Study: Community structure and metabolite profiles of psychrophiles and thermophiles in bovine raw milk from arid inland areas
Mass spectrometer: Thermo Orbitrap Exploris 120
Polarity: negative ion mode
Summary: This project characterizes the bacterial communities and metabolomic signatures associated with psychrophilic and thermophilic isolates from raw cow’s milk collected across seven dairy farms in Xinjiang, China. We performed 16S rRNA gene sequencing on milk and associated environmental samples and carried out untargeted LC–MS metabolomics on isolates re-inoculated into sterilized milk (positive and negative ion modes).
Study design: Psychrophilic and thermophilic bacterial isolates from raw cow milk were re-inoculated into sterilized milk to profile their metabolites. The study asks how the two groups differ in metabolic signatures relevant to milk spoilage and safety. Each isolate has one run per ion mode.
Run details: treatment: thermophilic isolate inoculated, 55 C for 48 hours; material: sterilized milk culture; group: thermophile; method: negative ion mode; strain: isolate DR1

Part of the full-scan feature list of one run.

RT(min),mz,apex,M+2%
1.72,181.0067,6.5e4,37
1.72,232.9255,3.9e4,-
1.72,299.9559,3.3e4,-
1.72,288.9099,1.6e4,-
1.72,373.0001,1.6e4,-
1.73,100.9340,2.0e5,-
1.73,187.0618,1.2e5,-
1.73,347.0116,1.1e5,-
1.73,327.9917,9.5e4,-
1.73,145.0511,7.1e4,-
1.73,253.9689,6.0e4,44
1.73,380.0014,3.2e4,-
1.73,101.9342,3.1e4,-
1.73,255.8813,2.6e4,-
1.73,111.0455,2.4e4,-
1.73,463.9667,2.3e4,-
1.73,498.9996,1.5e4,-
1.73,165.0199,1.9e5,-
1.73,111.0204,6.7e4,-
1.73,122.0252,5.7e4,-
1.73,218.9641,5.5e4,-
1.73,373.9955,3.9e4,-
1.73,162.0565,3.8e4,-
1.73,329.9886,3.3e4,-
1.73,159.0304,3.2e4,-
1.73,441.9722,3.0e4,-
1.73,481.0266,1.7e4,-
1.73,533.0373,1.6e4,-
1.74,371.9989,1.1e5,-
1.74,297.9590,8.4e4,-
1.74,239.8722,5.1e4,-
1.74,129.0198,4.9e4,-
1.74,395.9790,4.7e4,-
1.74,509.9602,2.4e4,-
1.74,457.9498,2.3e4,-
1.74,268.0181,2.0e4,-
1.74,465.0490,1.9e4,-
1.74,500.9966,1.6e4,-
1.74,238.8709,8.7e4,-
1.74,312.0141,6.3e4,-
1.74,154.9479,3.9e4,-
1.74,549.0145,1.8e4,-
1.75,242.8738,5.2e4,-
1.75,256.0946,2.1e4,-
1.75,348.0127,2.0e4,-
1.75,381.9988,1.9e4,-
1.75,317.8913,1.6e4,-
1.75,210.9323,5.9e4,-
1.75,314.0110,3.1e4,-
1.76,128.0358,4.9e4,-
1.76,175.0500,3.4e4,-
1.76,286.9128,3.2e4,-
1.76,208.9352,1.5e5,-
1.76,166.0233,2.1e4,-
1.76,318.8491,1.9e4,-
1.77,117.9291,1.3e5,-
1.77,310.0942,2.8e4,-
1.77,173.9580,2.3e4,-
1.77,274.8912,1.9e4,-
1.77,273.9724,1.7e4,-
1.77,234.8729,7.7e4,-
1.77,236.8712,4.8e4,-
1.77,525.9377,1.8e4,-
1.78,240.8716,1.3e5,-
1.78,273.8921,9.3e4,-
1.78,209.9348,1.6e4,-
1.78,192.9121,2.4e5,-
1.78,111.0204,6.0e4,-
1.78,290.8949,1.9e4,-
1.79,117.9291,1.5e5,-
1.79,237.8720,8.7e4,-
1.79,130.0878,7.1e4,-
1.79,114.9345,7.2e4,-
1.81,111.0204,6.1e4,-
1.83,197.9036,2.7e4,-
1.86,117.9291,1.4e5,-
1.87,112.9861,1.0e5,-
1.87,130.0878,6.0e4,-
1.88,117.9291,1.3e5,-
1.89,112.9861,9.8e4,-
1.94,340.7968,2.5e4,-
1.94,422.1684,1.8e4,-
1.95,112.9861,9.0e4,-
1.95,338.7960,2.3e4,-
1.96,468.1738,3.7e4,-
1.96,424.9126,1.5e4,-
1.96,372.9026,3.4e4,-
1.97,198.9548,2.4e4,-
1.97,194.9241,1.5e4,-
1.98,117.9291,1.6e5,-
1.98,290.9346,2.4e4,-
1.98,387.0276,2.3e4,-
1.98,300.9667,2.3e4,-
1.99,356.9250,4.2e4,-
1.99,378.0509,3.5e4,-
1.99,188.0569,2.4e4,-
1.99,112.9555,1.7e4,-
1.99,406.0053,1.6e4,-
1.99,434.1680,1.6e5,-
1.99,101.0248,1.2e5,-
